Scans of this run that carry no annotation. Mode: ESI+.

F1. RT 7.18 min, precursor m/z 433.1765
# MZ	rel. int. %
108.090	16
119.080	100
120.967	15
121.094	15
143.094	16
167.139	14
180.953	14
184.071	18
237.052	17
261.150	20
268.976	16
281.148	15
295.189	14
356.223	15

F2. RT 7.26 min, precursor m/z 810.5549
# MZ	rel. int. %
85.093	11
89.057	13
129.129	15
165.084	12
168.032	12
184.069	100
184.103	11
221.137	14
239.091	12
292.238	11
341.300	12
369.110	11
485.265	12
650.339	11

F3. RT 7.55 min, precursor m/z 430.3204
# MZ	rel. int. %
102.087	56
132.046	57
159.056	55
183.112	53
184.068	64
252.975	55
256.918	53
257.007	54
267.160	100
290.220	53
315.190	63
317.035	52
325.329	58
430.325	96

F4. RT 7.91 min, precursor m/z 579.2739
# MZ	rel. int. %
119.083	12
140.127	15
197.074	14
219.084	11
227.125	13
235.728	12
242.200	12
301.151	11
325.175	13
344.215	11
395.293	12
446.363	11
577.426	12
579.275	100

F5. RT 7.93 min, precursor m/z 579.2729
# MZ	rel. int. %
60.935	9
120.083	10
129.131	8
181.068	10
184.071	13
207.094	8
233.023	8
233.083	11
235.139	8
396.364	8
461.248	10
474.136	9
576.410	11
579.275	100

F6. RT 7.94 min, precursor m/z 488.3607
# MZ	rel. int. %
130.080	21
133.060	22
147.049	24
168.102	19
171.173	20
179.068	37
201.111	20
264.118	21
298.020	25
298.171	19
305.167	20
343.209	19
486.391	22
488.363	100

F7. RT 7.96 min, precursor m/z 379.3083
# MZ	rel. int. %
98.977	8
111.041	9
117.971	8
143.079	11
169.072	10
182.082	24
183.015	9
184.071	11
195.086	14
231.118	10
237.137	11
277.311	9
338.149	8
379.310	100

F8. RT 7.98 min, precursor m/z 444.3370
# MZ	rel. int. %
105.065	22
125.035	23
131.084	18
139.068	24
144.075	20
156.990	17
180.950	20
189.127	18
197.141	24
201.029	18
219.158	19
271.231	24
340.203	31
444.336	100

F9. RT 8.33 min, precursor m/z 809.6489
# MZ	rel. int. %
50.942	7
98.979	6
142.059	6
184.069	100
184.111	7
312.250	6
353.199	8
431.017	6
458.196	6
509.434	7
753.432	6
806.572	21
807.561	20
809.647	6

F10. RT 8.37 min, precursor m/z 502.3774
# MZ	rel. int. %
80.938	15
80.995	12
107.078	12
166.082	15
174.933	15
175.136	14
184.072	28
224.014	14
264.271	12
295.158	16
415.363	13
417.748	13
461.355	13
502.377	100

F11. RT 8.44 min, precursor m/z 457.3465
# MZ	rel. int. %
139.096	7
146.055	7
156.131	9
169.085	9
174.122	10
174.143	9
183.061	10
184.063	16
219.137	9
221.102	10
261.136	13
328.405	8
420.328	11
457.348	100

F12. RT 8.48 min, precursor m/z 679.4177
# MZ	rel. int. %
184.074	10
219.023	5
324.186	6
325.195	5
331.157	4
351.274	4
353.266	8
397.371	4
529.310	4
608.407	4
626.085	4
663.562	6
677.417	4
679.417	100

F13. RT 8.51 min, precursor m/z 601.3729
# MZ	rel. int. %
107.045	18
163.107	18
213.117	12
219.169	13
267.119	100
268.123	21
269.123	12
323.181	59
324.185	15
325.194	12
415.175	28
471.230	11
472.238	16
505.382	12

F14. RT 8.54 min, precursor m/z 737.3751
# MZ	rel. int. %
120.965	14
126.050	16
129.093	16
184.070	51
191.186	16
332.695	14
343.235	15
379.280	100
380.281	23
381.153	16
601.521	14
679.415	48
680.422	52
681.433	18

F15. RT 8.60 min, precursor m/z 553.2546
# MZ	rel. int. %
118.066	8
134.064	7
140.063	10
149.098	8
180.074	8
200.111	7
243.089	7
294.193	7
297.081	7
379.364	7
420.202	8
523.261	7
551.643	11
553.255	100

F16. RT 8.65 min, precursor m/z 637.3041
# MZ	rel. int. %
108.082	9
147.110	10
337.023	16
393.087	32
394.085	9
469.117	10
470.114	9
525.179	41
526.188	9
581.243	100
581.370	9
582.241	16
583.255	9
637.302	32

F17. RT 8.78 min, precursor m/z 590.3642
# MZ	rel. int. %
149.023	22
216.133	27
232.131	20
235.133	22
280.152	28
281.155	23
295.155	21
323.163	24
478.233	21
528.320	22
530.340	34
531.342	30
588.360	25
590.360	100

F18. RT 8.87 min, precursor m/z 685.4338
# MZ	rel. int. %
86.090	11
177.064	12
184.071	100
201.125	11
241.869	9
242.924	9
261.224	9
268.885	10
336.160	12
361.273	9
493.405	9
557.326	12
561.290	12
685.431	22

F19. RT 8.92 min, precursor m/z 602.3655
# MZ	rel. int. %
173.095	15
176.990	14
207.994	15
229.125	21
247.066	18
274.141	26
310.162	22
366.282	15
397.374	20
411.253	14
430.222	21
517.325	21
542.341	55
602.365	100

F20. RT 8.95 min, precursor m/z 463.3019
# MZ	rel. int. %
105.065	10
124.995	10
137.066	13
184.068	9
185.095	10
195.137	9
199.047	9
239.052	11
341.312	11
351.175	29
380.122	12
390.989	10
461.415	12
463.302	100

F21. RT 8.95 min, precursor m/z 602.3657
# MZ	rel. int. %
150.125	20
211.114	13
228.137	27
246.147	43
256.131	22
274.143	29
292.151	47
310.161	20
370.195	20
397.373	21
430.219	33
542.348	30
543.343	17
602.363	100

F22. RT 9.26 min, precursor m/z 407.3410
# MZ	rel. int. %
95.080	12
121.062	31
171.032	17
184.070	100
186.079	14
201.158	14
262.170	13
264.266	47
265.267	21
266.273	13
267.117	14
295.143	16
333.134	16
405.342	13

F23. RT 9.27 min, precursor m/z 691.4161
# MZ	rel. int. %
184.022	7
184.073	21
242.843	8
280.123	14
337.184	8
381.312	7
385.232	9
445.174	11
549.485	11
551.488	7
590.471	7
681.536	8
688.453	7
691.413	100

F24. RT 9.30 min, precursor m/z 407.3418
# MZ	rel. int. %
109.097	13
116.966	14
124.997	12
179.104	15
184.070	100
185.074	23
189.157	12
264.264	73
265.268	31
275.193	12
322.324	15
365.283	14
388.351	14
405.340	34

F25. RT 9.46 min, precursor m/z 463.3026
# MZ	rel. int. %
109.058	15
119.077	10
152.001	9
182.051	10
200.064	11
289.182	11
315.904	11
328.976	9
351.176	31
359.357	9
365.305	10
418.359	13
423.404	9
463.303	100

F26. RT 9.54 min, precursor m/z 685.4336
# MZ	rel. int. %
123.113	16
133.083	15
162.046	15
264.205	16
282.281	17
293.211	15
344.197	15
476.204	15
493.379	16
497.277	21
618.511	19
620.406	17
683.537	22
685.435	100

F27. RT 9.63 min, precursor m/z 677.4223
# MZ	rel. int. %
261.079	13
449.211	13
495.260	24
505.273	29
551.326	26
565.296	13
607.390	15
608.392	15
617.403	36
618.402	16
663.452	27
664.463	13
674.467	12
677.424	100

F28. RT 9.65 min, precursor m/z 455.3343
# MZ	rel. int. %
79.049	5
81.063	5
108.983	6
109.060	6
123.077	6
135.042	4
139.039	4
153.050	100
154.055	11
171.063	13
181.041	5
220.068	5
298.271	4
385.329	5

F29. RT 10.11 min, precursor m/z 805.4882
# MZ	rel. int. %
184.070	44
415.173	100
416.179	21
471.236	51
472.243	26
527.297	54
528.298	34
563.224	14
564.228	14
581.230	18
619.292	20
620.304	16
675.353	13
731.423	15

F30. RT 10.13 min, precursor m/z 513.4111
# MZ	rel. int. %
89.065	3
97.096	4
142.937	4
218.117	3
249.155	3
263.963	3
264.273	4
281.302	5
282.871	4
288.344	3
398.386	3
472.438	3
511.396	6
513.411	100

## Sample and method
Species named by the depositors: Homo sapiens
Acquired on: maXis
Preparation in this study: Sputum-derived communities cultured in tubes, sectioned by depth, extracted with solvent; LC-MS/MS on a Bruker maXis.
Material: sputum culture section
Treatment: untreated
Data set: 3D WinCF Tubes
Tags: cystic fibrosis
